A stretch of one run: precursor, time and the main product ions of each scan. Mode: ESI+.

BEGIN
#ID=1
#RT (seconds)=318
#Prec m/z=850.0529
83.0266 <7.7>
227.9377 <11.9>
232.9165 <7.8>
245.9368 <11.8>
299.9122 <8.6>
312.2251 <7.2>
328.9698 <8.9>
330.8175 <10.5>
371.1680 <7.8>
385.2057 <7.4>
411.9195 <10.3>
425.1509 <8.1>
437.1855 <19.9>
438.1650 <10.9>
438.2013 <10.8>
450.9567 <9.0>
451.9366 <8.3>
463.0932 <9.3>
471.9429 <9.3>
518.6080 <7.4>
531.2646 <7.7>
543.9166 <8.4>
655.9180 <7.7>
675.9882 <19.3>
807.9987 <100.0>
808.8983 <7.4>
808.9431 <8.1>
809.0041 <18.3>
END

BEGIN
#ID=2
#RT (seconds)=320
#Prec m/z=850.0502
175.9961 <9.8>
211.1394 <8.9>
221.9482 <7.5>
229.1361 <8.9>
299.9281 <7.4>
300.9321 <7.7>
317.1603 <7.4>
319.9284 <11.5>
325.1410 <7.8>
351.0292 <9.7>
360.9207 <7.8>
380.0303 <7.7>
389.9752 <8.2>
436.3456 <8.2>
441.3082 <8.1>
523.9449 <9.4>
538.9097 <8.2>
543.9446 <8.8>
543.9873 <10.2>
563.9714 <11.6>
614.8213 <11.5>
675.9769 <13.2>
755.8766 <7.8>
788.0303 <7.7>
807.8730 <11.8>
808.0018 <100.0>
809.0142 <25.4>
850.0408 <48.3>
END

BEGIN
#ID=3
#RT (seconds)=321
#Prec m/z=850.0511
86.0986 <6.5>
187.1101 <6.6>
219.1097 <7.6>
250.9227 <8.4>
271.9261 <6.2>
293.2083 <6.0>
300.9232 <6.5>
319.9147 <5.7>
319.9429 <5.4>
340.1645 <6.0>
359.9007 <5.9>
359.9642 <7.7>
365.2177 <6.7>
385.0671 <5.3>
439.1012 <7.0>
543.9424 <5.6>
564.9799 <8.2>
567.8276 <5.9>
580.1393 <5.7>
583.9899 <7.2>
655.9804 <6.1>
675.9780 <11.0>
695.9002 <5.4>
795.9059 <6.1>
808.0022 <100.0>
809.0102 <12.4>
810.0508 <6.5>
850.0517 <41.0>
END

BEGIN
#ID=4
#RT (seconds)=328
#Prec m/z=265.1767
155.0452 <15.0>
171.0687 <7.8>
189.1460 <16.4>
225.1607 <14.5>
260.0548 <13.3>
265.1805 <100.0>
END

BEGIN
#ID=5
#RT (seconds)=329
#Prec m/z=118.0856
117.9592 <6.7>
118.0462 <15.6>
118.0864 <100.0>
END

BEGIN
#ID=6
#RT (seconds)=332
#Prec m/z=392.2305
86.0635 <11.8>
86.0985 <32.9>
87.0959 <15.1>
130.0414 <9.5>
130.0600 <17.5>
149.0142 <9.5>
159.0908 <100.0>
165.1197 <9.6>
168.0792 <10.0>
169.0749 <14.4>
171.0590 <9.5>
171.1560 <11.6>
183.1344 <13.5>
183.1465 <11.3>
197.1262 <20.0>
203.0809 <16.9>
204.1119 <11.3>
205.1156 <12.2>
213.1636 <10.0>
232.1400 <11.8>
241.1325 <28.7>
258.1572 <24.4>
268.1411 <9.6>
269.1322 <17.3>
303.7008 <9.8>
313.1414 <9.6>
322.1922 <11.5>
377.1870 <10.0>
END

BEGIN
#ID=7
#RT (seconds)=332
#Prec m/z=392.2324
86.0949 <49.6>
130.0670 <41.2>
142.0608 <21.5>
149.0273 <34.4>
158.0722 <21.5>
159.0929 <100.0>
160.0930 <14.4>
171.1195 <21.8>
184.1055 <11.5>
187.1422 <16.0>
187.9619 <12.1>
189.1016 <12.9>
193.9933 <15.5>
197.1303 <24.1>
199.1281 <12.1>
203.0260 <14.4>
203.0814 <12.6>
204.1014 <17.1>
216.1530 <12.3>
233.1564 <12.1>
241.1288 <43.6>
269.1282 <26.8>
271.0912 <14.4>
342.6962 <16.3>
353.1459 <11.8>
355.2135 <18.4>
371.1386 <11.5>
389.1718 <14.2>
END

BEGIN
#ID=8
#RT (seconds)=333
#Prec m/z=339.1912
142.9449 <16.2>
198.0255 <11.5>
244.1366 <8.5>
244.1688 <5.0>
246.0985 <14.7>
321.0796 <9.7>
321.1689 <60.6>
321.7368 <3.5>
322.1872 <10.0>
323.1947 <18.2>
335.0733 <12.6>
337.1722 <10.9>
337.2259 <25.6>
339.1930 <100.0>
END

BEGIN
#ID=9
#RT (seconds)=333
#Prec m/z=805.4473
169.1337 <91.9>
170.0549 <71.0>
211.1268 <62.9>
227.1550 <100.0>
268.1106 <71.0>
282.1425 <74.2>
293.0957 <95.1>
298.1693 <91.9>
302.1105 <67.8>
314.1948 <67.8>
361.1689 <85.5>
400.1164 <66.1>
406.3271 <93.5>
414.2528 <72.6>
415.2179 <59.7>
437.1844 <74.2>
447.1469 <79.0>
479.2833 <66.1>
514.2878 <58.0>
594.1749 <72.6>
630.0029 <77.4>
632.3370 <58.0>
678.3781 <91.9>
679.3710 <59.7>
679.4304 <74.2>
681.3864 <91.9>
690.3927 <66.1>
778.3666 <80.6>
END

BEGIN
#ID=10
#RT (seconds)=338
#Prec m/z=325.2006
106.0359 <9.6>
115.0375 <7.0>
130.0546 <8.7>
135.1045 <10.1>
163.1079 <2.5>
181.0517 <13.8>
195.0433 <5.5>
197.8406 <7.0>
209.1150 <42.7>
210.1246 <8.3>
225.0928 <7.7>
237.0786 <6.5>
237.1124 <100.0>
238.0993 <9.7>
238.1180 <7.5>
245.1341 <6.5>
267.1103 <7.9>
269.1349 <59.0>
271.1268 <6.8>
293.1660 <20.6>
294.1825 <4.6>
END

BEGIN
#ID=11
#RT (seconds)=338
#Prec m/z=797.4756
129.1060 <8.0>
141.0743 <7.2>
183.1470 <7.2>
217.1066 <8.7>
229.1199 <7.7>
241.0289 <8.2>
255.1539 <30.1>
256.1136 <8.1>
272.1711 <14.4>
288.1313 <9.4>
293.1585 <7.4>
300.1615 <21.2>
312.1993 <7.8>
350.1011 <7.2>
399.2481 <7.5>
404.1712 <14.4>
469.2214 <28.0>
470.2321 <11.6>
473.2155 <8.5>
486.1956 <7.2>
516.2920 <8.8>
522.2886 <8.7>
566.3663 <8.0>
582.3153 <9.0>
615.3163 <8.4>
639.3410 <7.4>
770.4835 <12.7>
797.4749 <100.0>
END

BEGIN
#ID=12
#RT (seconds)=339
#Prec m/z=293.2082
132.0664 <90.2>
163.1074 <88.5>
167.1401 <39.3>
208.0979 <68.9>
215.1791 <83.6>
233.1138 <100.0>
258.1379 <57.4>
277.1985 <57.4>
288.0115 <47.6>
END

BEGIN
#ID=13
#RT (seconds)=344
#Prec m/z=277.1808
142.0791 <20.9>
165.0575 <36.5>
166.0611 <26.1>
192.0916 <20.9>
193.1164 <50.6>
219.0956 <17.7>
221.1136 <100.0>
222.1208 <17.3>
231.1179 <14.5>
END

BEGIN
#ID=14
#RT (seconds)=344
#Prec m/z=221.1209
165.0488 <13.3>
177.0932 <11.6>
179.0712 <11.8>
202.9821 <10.2>
221.1171 <100.0>
END

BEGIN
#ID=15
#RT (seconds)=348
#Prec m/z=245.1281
84.0829 <22.6>
124.0873 <23.5>
177.0827 <14.0>
181.0992 <14.8>
203.1534 <16.5>
204.0874 <25.1>
245.1315 <100.0>
END

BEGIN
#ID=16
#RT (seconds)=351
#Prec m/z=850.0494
164.9629 <9.3>
175.9925 <8.4>
185.1711 <12.3>
193.0681 <9.4>
195.1205 <10.2>
230.0784 <8.4>
230.1193 <10.2>
255.1129 <10.9>
267.9946 <11.2>
299.9330 <9.7>
428.2770 <9.3>
431.9471 <8.6>
454.9674 <8.6>
471.9260 <9.3>
471.9775 <11.0>
552.4786 <10.1>
563.9528 <11.0>
646.7065 <10.6>
656.0185 <10.2>
675.9863 <14.9>
750.0995 <9.4>
807.8829 <9.1>
807.9333 <21.3>
808.0037 <100.0>
809.0034 <17.7>
809.9778 <9.9>
810.0316 <10.9>
815.0408 <8.9>
END

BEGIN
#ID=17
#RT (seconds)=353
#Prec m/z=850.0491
104.0548 <9.9>
173.1311 <9.1>
174.1260 <7.4>
175.1186 <8.2>
183.1082 <7.8>
211.0927 <7.9>
228.1704 <9.3>
241.2018 <7.8>
256.1372 <8.1>
262.8617 <7.8>
267.0056 <10.4>
298.1638 <7.6>
301.8288 <7.9>
328.9634 <9.6>
345.6629 <9.5>
400.2172 <8.5>
471.9660 <7.6>
472.2770 <9.0>
500.2382 <7.9>
563.9648 <13.8>
633.3660 <7.6>
675.9684 <7.8>
676.0071 <10.1>
676.9374 <8.1>
695.9817 <9.0>
807.9911 <100.0>
808.9915 <19.4>
850.0518 <33.2>
END

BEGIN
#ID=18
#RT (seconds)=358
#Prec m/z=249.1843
137.0425 <9.1>
193.1281 <32.2>
194.1146 <7.7>
249.1805 <100.0>
END

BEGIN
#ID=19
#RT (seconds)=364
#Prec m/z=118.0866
100.5704 <5.1>
118.0863 <100.0>
END

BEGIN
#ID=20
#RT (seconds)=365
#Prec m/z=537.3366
101.0753 <6.8>
116.0742 <4.0>
143.1272 <4.9>
184.0674 <5.7>
199.1093 <5.6>
203.0992 <5.3>
215.1387 <7.5>
216.1526 <5.7>
228.1220 <4.6>
231.1498 <6.4>
233.1640 <6.7>
243.1937 <5.9>
267.0183 <8.9>
278.1496 <5.7>
281.1026 <4.3>
281.2162 <4.4>
294.1681 <5.1>
304.1313 <5.2>
321.0836 <5.1>
328.2032 <4.1>
352.1561 <3.9>
417.3629 <4.0>
428.2785 <4.1>
466.2509 <4.0>
473.3144 <5.4>
481.1757 <4.3>
534.3629 <7.6>
537.3342 <100.0>
END

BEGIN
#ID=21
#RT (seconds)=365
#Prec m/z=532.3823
84.0610 <20.1>
84.0791 <17.4>
86.0941 <14.4>
104.0525 <15.0>
113.1047 <14.4>
122.0679 <15.3>
134.0921 <15.6>
156.0965 <18.9>
160.0466 <14.7>
169.0354 <14.7>
169.0844 <17.1>
187.1385 <26.7>
201.1165 <24.6>
217.0624 <23.7>
221.1409 <15.0>
222.1298 <14.4>
231.1438 <17.1>
243.2839 <18.3>
263.1613 <14.4>
266.1355 <33.0>
277.2236 <14.7>
278.2122 <19.8>
330.1564 <16.5>
394.1594 <14.7>
493.0154 <21.0>
512.2654 <24.0>
515.2873 <16.8>
532.3845 <100.0>
END

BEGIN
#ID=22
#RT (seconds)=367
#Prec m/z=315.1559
106.0912 <100.0>
120.9537 <60.4>
172.1244 <71.7>
225.1668 <62.3>
275.2094 <73.6>
279.2049 <71.7>
295.0841 <84.9>
302.1954 <52.8>
END

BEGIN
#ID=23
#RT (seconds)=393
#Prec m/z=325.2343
210.1487 <60.0>
244.1390 <100.0>
283.2565 <82.2>
306.2802 <31.1>
END

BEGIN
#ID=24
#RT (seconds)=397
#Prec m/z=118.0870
114.3163 <31.9>
118.0833 <100.0>
END

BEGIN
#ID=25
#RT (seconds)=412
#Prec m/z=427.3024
84.0810 <11.0>
123.1200 <7.0>
137.1345 <11.6>
198.8575 <8.2>
266.0786 <13.3>
269.1365 <9.1>
280.2623 <7.4>
297.9547 <4.9>
301.0299 <10.6>
301.1180 <14.6>
362.8738 <6.8>
363.0060 <6.6>
390.7390 <3.0>
401.0296 <7.8>
404.0777 <2.7>
427.3052 <100.0>
END

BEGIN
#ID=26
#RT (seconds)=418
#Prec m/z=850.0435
120.0782 <16.2>
192.0665 <12.5>
202.1284 <14.5>
219.0669 <13.6>
222.9783 <16.5>
227.8686 <14.2>
240.9767 <12.5>
259.2144 <11.9>
301.1054 <13.9>
327.2915 <11.9>
328.9633 <15.6>
360.2584 <12.2>
369.1414 <11.9>
424.1475 <17.0>
439.9963 <14.5>
451.9548 <26.7>
501.1108 <13.6>
504.3324 <12.2>
526.2468 <12.2>
543.9172 <12.8>
563.9788 <14.2>
598.1619 <14.5>
675.9948 <27.0>
807.9003 <14.5>
808.0040 <100.0>
808.9697 <21.0>
809.0278 <19.6>
850.0544 <79.0>
END

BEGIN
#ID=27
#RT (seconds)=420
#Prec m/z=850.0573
214.1241 <11.4>
227.9243 <10.8>
228.9189 <10.8>
235.1004 <10.1>
247.9382 <14.3>
253.1743 <15.4>
264.8344 <9.3>
280.1198 <10.1>
297.9312 <11.0>
299.1736 <13.1>
334.1302 <9.7>
339.1671 <11.4>
339.9488 <9.9>
356.1452 <9.9>
389.0056 <9.3>
412.9123 <16.0>
433.1708 <10.1>
480.0183 <10.3>
543.9604 <27.6>
563.9803 <25.3>
668.3203 <10.1>
675.9835 <16.2>
676.9741 <11.8>
807.8744 <15.6>
808.0025 <100.0>
808.9969 <24.5>
825.0953 <9.9>
850.0475 <40.1>
END

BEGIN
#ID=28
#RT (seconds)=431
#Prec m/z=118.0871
117.9402 <17.6>
118.0842 <100.0>
END

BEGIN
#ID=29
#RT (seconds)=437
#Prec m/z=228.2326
97.1042 <4.2>
169.0441 <8.3>
169.0895 <5.6>
181.0991 <23.5>
183.1166 <4.9>
211.0827 <3.6>
228.2350 <100.0>
END

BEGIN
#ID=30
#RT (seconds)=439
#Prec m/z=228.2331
127.1668 <3.8>
167.0222 <10.3>
183.0989 <8.1>
211.1077 <12.5>
228.2354 <100.0>
END

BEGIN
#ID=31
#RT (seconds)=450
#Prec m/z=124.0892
84.9505 <3.9>
115.9682 <14.0>
124.0862 <100.0>
END

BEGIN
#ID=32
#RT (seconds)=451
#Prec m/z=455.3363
84.0827 <6.5>
86.0987 <29.4>
104.0553 <7.4>
129.1034 <18.2>
142.0552 <5.8>
151.0876 <6.8>
185.1323 <5.6>
187.0790 <7.4>
189.0867 <7.4>
190.0698 <7.1>
190.0901 <10.6>
201.1208 <6.1>
207.0991 <5.4>
217.1261 <5.8>
235.0889 <18.3>
240.1234 <6.8>
262.1610 <5.0>
263.0850 <13.9>
275.1187 <5.6>
297.1332 <6.0>
299.2042 <8.4>
310.2483 <5.4>
355.2703 <6.1>
376.1766 <11.0>
399.2083 <4.8>
404.2182 <6.4>
453.2343 <5.4>
455.3396 <100.0>
END

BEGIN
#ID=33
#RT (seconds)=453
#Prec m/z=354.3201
96.0104 <81.8>
99.0662 <68.2>
103.0531 <59.1>
125.1298 <24.2>
211.1315 <100.0>
273.0462 <62.1>
285.2329 <63.6>
297.0817 <51.5>
313.2822 <39.4>
313.3199 <50.0>
331.2639 <56.0>
331.3066 <48.5>
332.3057 <100.0>
350.2730 <54.5>
350.3352 <19.7>
END

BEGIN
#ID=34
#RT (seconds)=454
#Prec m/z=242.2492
218.8696 <10.5>
242.2471 <100.0>
END

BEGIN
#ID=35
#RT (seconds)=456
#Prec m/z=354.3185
113.0768 <15.2>
131.0914 <9.6>
230.1251 <16.8>
249.0478 <13.2>
285.2417 <10.9>
289.2660 <12.5>
291.3129 <20.5>
313.2949 <25.1>
314.3055 <10.6>
331.3033 <44.6>
331.7351 <7.9>
332.3091 <20.1>
337.3113 <16.5>
349.2644 <10.9>
349.8741 <9.6>
354.3164 <100.0>
END

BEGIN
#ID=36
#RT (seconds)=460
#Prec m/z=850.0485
212.9126 <24.8>
217.9895 <31.1>
245.9940 <20.4>
246.9505 <16.4>
256.9568 <23.3>
258.9501 <13.2>
282.1656 <12.6>
299.9148 <12.6>
324.9256 <14.1>
369.3370 <18.6>
436.9348 <17.6>
453.9017 <16.7>
467.1931 <12.6>
531.3015 <14.1>
543.9747 <17.3>
551.5098 <16.0>
552.4803 <13.5>
552.5107 <18.6>
583.9257 <15.4>
635.9495 <17.0>
695.9796 <12.9>
778.5021 <19.5>
807.8835 <13.8>
807.9990 <100.0>
808.9971 <21.4>
809.9761 <13.5>
841.3958 <14.5>
850.0515 <44.3>
END

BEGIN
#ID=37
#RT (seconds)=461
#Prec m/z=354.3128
85.0370 <16.8>
86.0434 <24.6>
95.0193 <24.6>
97.0885 <18.9>
99.0851 <18.2>
103.0557 <19.3>
121.0606 <14.0>
131.0852 <18.2>
152.1557 <18.2>
163.1393 <11.9>
211.1454 <17.5>
244.1726 <24.9>
295.2870 <20.7>
313.2915 <33.7>
314.2803 <9.8>
331.3042 <100.0>
332.3284 <12.3>
334.7826 <4.9>
354.3076 <42.8>
END

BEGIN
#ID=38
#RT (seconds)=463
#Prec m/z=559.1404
157.0045 <4.1>
198.8694 <7.3>
207.0353 <11.1>
219.1098 <9.4>
224.0749 <16.0>
224.9662 <8.0>
283.0251 <10.2>
287.0110 <9.9>
297.0832 <13.3>
301.0562 <14.0>
303.0210 <11.1>
307.7681 <8.0>
369.3425 <8.0>
373.0959 <46.2>
374.0971 <9.2>
375.8378 <3.4>
433.0807 <11.9>
448.1035 <6.1>
522.1615 <9.4>
535.1678 <5.8>
556.4608 <11.1>
556.5750 <15.7>
557.4963 <19.4>
559.1371 <100.0>
END

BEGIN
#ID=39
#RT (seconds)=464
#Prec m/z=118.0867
117.9527 <8.1>
118.0847 <100.0>
118.1313 <4.8>
END

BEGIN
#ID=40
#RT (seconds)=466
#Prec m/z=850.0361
197.1412 <12.5>
233.9084 <7.9>
270.1399 <7.8>
286.1484 <10.4>
289.0952 <15.0>
330.2146 <10.9>
333.1931 <7.9>
338.9184 <8.5>
348.9749 <7.8>
357.9768 <10.2>
387.2397 <9.0>
411.9376 <10.1>
429.9579 <8.6>
456.9240 <7.8>
505.9603 <9.0>
509.1626 <10.4>
543.9398 <10.9>
543.9750 <17.6>
563.9696 <10.1>
584.0397 <8.8>
594.5434 <7.9>
641.9769 <10.2>
807.7317 <10.2>
807.9960 <100.0>
808.8909 <8.3>
808.9257 <8.3>
809.0038 <32.4>
850.0383 <31.4>
END

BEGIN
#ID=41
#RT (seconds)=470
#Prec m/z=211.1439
86.0952 <11.0>
155.1584 <8.0>
168.1567 <12.5>
183.1474 <7.0>
195.0592 <6.6>
211.1409 <100.0>
END

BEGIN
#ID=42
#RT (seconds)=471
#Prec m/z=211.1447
183.1386 <12.0>
211.1425 <100.0>
END

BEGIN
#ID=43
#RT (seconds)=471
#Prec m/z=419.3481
110.1103 <11.6>
112.1219 <10.3>
132.9640 <14.3>
141.1656 <9.6>
247.2475 <12.3>
267.1090 <7.0>
267.2716 <93.8>
268.2678 <21.7>
285.2186 <7.9>
285.2823 <16.2>
286.2842 <9.9>
302.1627 <4.8>
341.2631 <16.9>
341.3056 <100.0>
342.3076 <42.6>
354.1635 <5.0>
359.2737 <6.1>
359.3089 <49.1>
360.3262 <14.9>
364.7757 <2.9>
366.4397 <6.1>
403.3597 <8.1>
END

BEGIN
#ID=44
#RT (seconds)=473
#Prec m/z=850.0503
147.1117 <10.2>
158.9939 <10.0>
173.1308 <23.1>
175.9941 <9.0>
228.9098 <9.6>
245.0164 <13.5>
270.1635 <10.0>
276.9680 <14.8>
284.1641 <12.7>
290.1009 <12.5>
294.1844 <11.9>
373.0100 <11.0>
381.2915 <17.3>
383.2240 <9.6>
402.1704 <20.2>
422.3363 <10.0>
460.9441 <9.8>
472.9268 <9.4>
489.2910 <34.0>
491.2898 <11.5>
493.3711 <11.0>
563.9752 <9.6>
583.9813 <11.0>
602.2925 <26.0>
695.6137 <10.8>
807.9988 <100.0>
809.0076 <33.1>
850.0490 <42.1>
END

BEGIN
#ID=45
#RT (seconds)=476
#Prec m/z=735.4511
147.1149 <1.5>
183.1106 <2.2>
203.1470 <2.0>
216.1540 <2.3>
219.1759 <5.3>
231.0815 <3.4>
259.1660 <1.9>
262.0441 <2.2>
267.2615 <2.5>
375.9825 <2.3>
379.2106 <2.0>
380.2211 <2.0>
381.2993 <35.0>
382.2992 <2.3>
417.2031 <1.9>
423.2130 <2.3>
457.2485 <1.8>
471.2147 <1.9>
546.2669 <1.9>
563.2469 <1.7>
565.4826 <3.8>
565.5145 <6.6>
566.5151 <2.1>
621.3085 <1.6>
718.6128 <1.8>
731.4645 <1.9>
733.3490 <3.0>
735.4481 <100.0>
END

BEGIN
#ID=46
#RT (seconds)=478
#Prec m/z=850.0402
245.9329 <5.8>
251.0545 <7.3>
254.9638 <7.1>
264.9502 <7.0>
282.2850 <6.5>
319.9167 <12.5>
325.9781 <7.1>
343.2295 <9.7>
415.2612 <6.7>
419.9630 <7.3>
423.3134 <6.4>
463.2081 <7.3>
489.2899 <7.4>
521.9283 <6.1>
543.9355 <8.7>
551.4753 <6.1>
563.9677 <7.6>
564.9038 <7.4>
566.9517 <8.0>
655.9794 <7.6>
675.9728 <14.1>
676.0327 <7.7>
676.9978 <6.0>
695.9956 <8.0>
807.9995 <100.0>
808.9932 <9.4>
810.0093 <10.2>
850.0387 <22.6>
END

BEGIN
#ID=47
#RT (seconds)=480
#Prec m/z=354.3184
95.0195 <12.0>
110.0781 <15.0>
181.0862 <18.4>
184.1562 <3.3>
219.1096 <8.9>
230.1417 <17.0>
313.2621 <15.9>
315.1481 <8.4>
315.2868 <18.4>
317.1747 <8.1>
317.2944 <13.9>
329.2849 <11.1>
331.2956 <61.6>
332.3160 <26.5>
349.9024 <17.8>
354.3178 <100.0>
END

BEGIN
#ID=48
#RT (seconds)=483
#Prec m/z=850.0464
176.0607 <11.7>
258.9590 <11.3>
269.1151 <12.9>
279.8278 <8.8>
300.9225 <8.6>
321.9320 <9.0>
323.8448 <10.7>
334.2433 <8.0>
344.9198 <11.9>
360.9643 <10.2>
375.0697 <8.8>
429.3372 <13.5>
431.9427 <9.6>
441.2343 <8.0>
452.9492 <11.9>
455.1908 <9.8>
471.9613 <10.4>
491.2247 <10.0>
500.9827 <10.2>
563.9836 <8.0>
675.9793 <25.2>
691.4075 <9.6>
695.9973 <11.5>
807.9845 <100.0>
808.9517 <10.9>
808.9974 <25.6>
832.3177 <10.5>
850.0466 <45.9>
END

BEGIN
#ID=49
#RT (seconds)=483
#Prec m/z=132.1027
86.0962 <14.2>
132.1006 <100.0>
END

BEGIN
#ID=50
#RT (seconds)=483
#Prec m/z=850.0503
229.9258 <13.2>
232.0683 <17.2>
236.9583 <17.2>
237.9690 <20.4>
241.9233 <15.7>
248.9251 <18.2>
254.9279 <21.9>
265.0118 <19.4>
280.8057 <14.1>
284.8121 <12.5>
289.0818 <13.2>
308.7900 <17.9>
315.2100 <14.7>
319.9411 <13.8>
358.9387 <16.0>
441.9930 <15.1>
451.9487 <19.8>
471.2488 <16.6>
480.9251 <14.4>
655.9224 <17.2>
675.9755 <13.8>
687.0140 <21.9>
693.9877 <15.4>
807.9919 <100.0>
808.0742 <13.2>
808.9930 <51.4>
810.0127 <17.9>
850.0601 <46.7>
END

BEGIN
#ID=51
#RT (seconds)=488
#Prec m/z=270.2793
189.9958 <4.8>
214.2166 <8.1>
233.2261 <6.2>
270.2826 <100.0>
END

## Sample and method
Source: Staphylococcus lugdunensis
Acquired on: maXis
Preparation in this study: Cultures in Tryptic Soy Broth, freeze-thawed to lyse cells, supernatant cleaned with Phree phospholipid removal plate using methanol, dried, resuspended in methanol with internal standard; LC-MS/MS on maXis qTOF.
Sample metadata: setting: healthy human skin isolate; material: bacterial culture supernatant extract; medium: Tryptic Soy Broth; extract: methanol
Project: Staphylococcus healthy skin isolates
Repository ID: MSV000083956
